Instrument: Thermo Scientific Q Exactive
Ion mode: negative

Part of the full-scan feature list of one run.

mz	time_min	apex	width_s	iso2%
126.936	1.92	5.2e4	4	-
347.171	1.92	4.9e4	4	-
287.150	1.92	4.1e4	2	-
524.299	1.92	4.0e4	2	-
381.192	1.92	3.9e4	2	-
866.591	1.92	3.8e4	3	-
179.035	1.92	3.7e4	4	-
231.087	1.92	3.6e4	5	-
307.140	1.92	3.5e4	3	-
213.186	1.92	3.5e4	11	-
327.181	1.92	3.5e4	4	-
227.129	1.92	3.4e4	8	-
289.129	1.92	3.4e4	2	-
165.056	1.92	3.2e4	14	-
135.895	1.93	2.4e5	10	-
160.935	1.93	2.3e5	22	-
164.838	1.93	2.3e5	17	-
132.900	1.93	1.1e5	9	-
137.892	1.93	9.6e4	5	-
305.161	1.93	9.4e4	5	-
541.150	1.93	5.6e4	2	-
868.607	1.93	4.7e4	4	-
121.072	1.93	4.1e4	25	-
277.129	1.93	4.0e4	10	-
840.532	1.93	3.6e4	3	-
393.192	1.93	3.3e4	2	-
80.917	1.95	3.5e5	7	-
166.835	1.95	3.2e5	18	-
125.899	1.95	3.1e5	2	-
78.919	1.95	3.0e5	7	-
166.836	1.95	2.1e5	19	-
509.123	1.96	4.2e4	7	-
120.988	1.96	3.7e4	23	-
168.832	1.97	1.2e5	15	-
178.859	1.99	3.4e4	19	-
156.001	1.99	3.3e4	23	-
155.866	2.00	1.6e5	15	-
131.014	2.00	1.2e5	14	-
228.160	2.00	5.4e4	6	-
180.859	2.00	4.7e4	19	-
204.942	2.00	3.7e4	27	-
141.070	2.01	1.8e5	5	-
234.976	2.01	1.7e5	16	-
179.038	2.01	1.2e5	12	-
223.020	2.01	1.0e5	12	-
236.971	2.01	5.6e4	17	-
177.860	2.01	3.3e4	16	-
127.897	2.02	3.1e5	16	-
119.017	2.02	1.0e5	19	-
114.936	2.02	8.4e4	13	-
210.931	2.02	4.7e4	28	-
153.869	2.03	2.2e5	17	-
140.964	2.03	1.6e5	16	-
148.028	2.03	8.4e4	10	-
130.017	2.03	8.2e4	14	-
128.892	2.03	4.5e4	39	-
174.964	2.04	2.4e5	24	-
155.911	2.04	1.4e5	9	64
182.930	2.04	1.1e5	7	-
127.001	2.04	9.4e4	14	-
218.993	2.04	5.4e4	12	-
184.927	2.04	5.3e4	7	-
150.887	2.04	5.1e4	10	-
94.981	2.04	5.1e4	24	-
217.997	2.04	4.0e4	12	-
152.884	2.04	3.7e4	14	-
171.832	2.05	1.5e5	12	-
143.021	2.05	1.2e5	17	-
138.860	2.05	1.0e5	21	-
192.067	2.05	6.5e4	11	-
231.077	2.05	5.9e4	10	-
132.946	2.05	5.7e4	29	-
130.889	2.05	4.8e4	26	-
201.025	2.06	9.9e4	23	16
146.966	2.06	3.9e4	10	-
209.949	2.06	3.6e4	6	-
71.013	2.08	1.9e5	19	-
141.071	2.08	1.6e5	4	-
200.961	2.08	5.4e4	19	-
216.981	2.11	5.3e4	21	-
178.051	2.14	2.1e5	12	-
136.863	2.16	3.5e5	3	-
464.301	2.16	3.3e4	13	-
172.098	2.20	6.0e4	21	-
207.994	2.22	5.1e4	29	-
140.964	2.23	7.0e4	5	-
166.018	2.23	5.1e4	26	-
173.004	2.27	4.2e4	26	-
170.911	2.29	3.8e4	40	-
164.984	2.30	7.6e4	39	-
163.988	2.30	4.2e4	37	-
146.028	2.32	6.4e4	18	-
252.998	2.32	3.6e4	38	-
242.961	2.39	3.9e4	26	-
365.246	2.41	1.5e5	26	-
237.003	2.42	5.3e4	14	-
224.007	2.42	5.1e4	17	-
198.934	2.42	4.7e4	20	-
92.957	2.42	3.4e4	39	-
466.983	2.43	4.7e4	11	-
